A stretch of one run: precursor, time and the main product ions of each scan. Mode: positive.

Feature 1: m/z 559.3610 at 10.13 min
ProductMz|relative abundance
133.0836|55
158.9641|51
162.9920|59
243.2140|67
284.2784|51
457.2747|63
482.2772|51
513.3618|51
529.3055|63
556.3877|65
556.4224|53
557.4424|100
557.4858|74
557.5325|53

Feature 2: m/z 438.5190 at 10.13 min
ProductMz|relative abundance
87.0421|44
89.0584|47
98.9842|100
152.0065|31
153.1228|34
216.9162|36
227.2023|36
308.0896|34
337.1266|30
337.1715|45
409.2700|64
421.3478|41
435.0078|62
436.3943|38

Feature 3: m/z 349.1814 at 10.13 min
ProductMz|relative abundance
101.0691|7
309.0836|7
310.0373|6
327.2356|5
332.2917|7
347.1636|4
347.2061|9
349.1812|100

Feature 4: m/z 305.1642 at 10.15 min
ProductMz|relative abundance
91.0543|100
102.0720|40
103.9942|57
151.0132|72
168.0380|58
205.2044|62
222.9752|34
261.0375|36
285.2907|34
303.1325|83

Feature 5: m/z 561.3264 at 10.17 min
ProductMz|relative abundance
124.9339|8
125.0699|9
171.1339|7
233.1077|8
260.1361|9
327.3410|8
331.2718|7
348.3327|9
515.3129|31
521.0897|7
559.2767|7
559.3812|81
559.5149|18
561.3239|100

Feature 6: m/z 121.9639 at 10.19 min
ProductMz|relative abundance
80.9384|4
121.9661|100

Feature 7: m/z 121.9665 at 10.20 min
ProductMz|relative abundance
121.9650|100
122.0411|2
122.0706|6
122.0968|11

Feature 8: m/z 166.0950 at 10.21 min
ProductMz|relative abundance
124.0851|47
125.0843|9
126.1238|5
138.0668|6
139.1253|9
166.0981|100

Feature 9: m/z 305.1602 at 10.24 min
ProductMz|relative abundance
91.0525|5
99.0395|7
104.0062|10
147.0093|5
151.0730|4
191.9837|7
303.1068|12
303.1437|9
305.1580|100

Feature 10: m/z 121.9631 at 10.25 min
ProductMz|relative abundance
121.9656|100
122.0715|9
122.0932|11

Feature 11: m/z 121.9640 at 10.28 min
ProductMz|relative abundance
121.9656|100
122.0757|3
122.0951|11
122.2516|3

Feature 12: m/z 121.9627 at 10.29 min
ProductMz|relative abundance
105.0716|3
121.9662|100

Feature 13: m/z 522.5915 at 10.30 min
ProductMz|relative abundance
101.0704|47
170.0379|37
191.1266|39
215.0852|47
282.2866|39
346.9448|63
386.9831|47
389.8608|37
452.2482|41
479.3192|100
519.2757|41
519.5247|64
520.3353|56
520.5756|66

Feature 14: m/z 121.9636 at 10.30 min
ProductMz|relative abundance
103.9511|2
121.9650|100

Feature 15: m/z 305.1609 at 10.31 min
ProductMz|relative abundance
168.0208|33
168.0414|100
213.2346|35
256.2484|46
257.1584|48
258.9994|38
303.1311|46

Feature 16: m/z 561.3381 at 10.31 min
ProductMz|relative abundance
115.0807|10
146.8554|7
183.0615|7
283.1472|7
309.1536|7
310.3104|6
311.3122|9
418.9873|7
437.2057|7
450.9955|6
458.2836|5
494.9863|7
559.3762|100
559.5201|36

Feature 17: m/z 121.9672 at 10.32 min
ProductMz|relative abundance
89.0681|4
121.9650|100

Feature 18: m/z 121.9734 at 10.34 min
ProductMz|relative abundance
121.9653|100
122.0926|9

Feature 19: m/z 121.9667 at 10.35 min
ProductMz|relative abundance
121.9664|100
122.0694|3
122.0945|6

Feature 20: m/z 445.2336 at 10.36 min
ProductMz|relative abundance
80.9475|6
140.9656|5
165.0873|7
176.9525|6
218.0877|6
255.0101|6
315.3858|9
376.9291|7
429.3323|6
443.0008|6
443.2944|32
443.3385|31
443.4309|6
445.2386|100

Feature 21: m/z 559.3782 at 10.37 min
ProductMz|relative abundance
140.0407|8
148.0752|8
168.0564|7
183.0601|7
218.9184|7
311.2962|10
380.1202|8
399.2064|10
483.6620|9
491.9948|15
513.3919|8
543.3789|10
557.4189|10
559.3832|100

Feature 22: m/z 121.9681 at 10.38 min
ProductMz|relative abundance
80.0478|5
121.9656|100

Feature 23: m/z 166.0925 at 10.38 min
ProductMz|relative abundance
110.0727|12
124.0512|7
124.0862|100
125.0730|13
148.0823|9

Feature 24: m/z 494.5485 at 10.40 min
ProductMz|relative abundance
158.9636|77
168.0285|60
187.0367|50
239.2596|48
242.2860|50
257.3091|52
270.2863|48
270.3085|100
368.9972|65
428.9909|79
454.3460|56
492.2995|50
492.5576|44
493.0246|67

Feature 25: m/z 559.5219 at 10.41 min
ProductMz|relative abundance
87.0433|15
153.0928|6
215.8983|6
304.9925|8
316.8922|8
440.9604|8
526.2830|7
541.3087|7
552.8464|8
556.5309|11
557.2371|7
557.3652|10
557.5272|7
559.5184|100

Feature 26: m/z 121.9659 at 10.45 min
ProductMz|relative abundance
121.0751|5
121.8522|4
121.9658|100
122.0688|5
122.0983|4

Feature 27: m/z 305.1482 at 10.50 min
ProductMz|relative abundance
91.0514|51
147.0081|100
171.0278|46
190.0189|57
212.2339|62
213.2412|62
214.9982|92
303.1073|57
303.1444|51

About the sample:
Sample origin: Homo sapiens
Acquired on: maXis impact HD
Preparation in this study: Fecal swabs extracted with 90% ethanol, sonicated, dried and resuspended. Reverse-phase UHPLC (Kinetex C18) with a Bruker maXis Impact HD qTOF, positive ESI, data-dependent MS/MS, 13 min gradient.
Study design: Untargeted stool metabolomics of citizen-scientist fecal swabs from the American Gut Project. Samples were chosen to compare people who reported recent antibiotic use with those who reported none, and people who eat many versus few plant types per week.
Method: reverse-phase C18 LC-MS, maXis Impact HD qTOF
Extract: 90% ethanol-water
Material: stool (fecal swab)
Project: American Gut Phase 1 - Metabolomics
Repository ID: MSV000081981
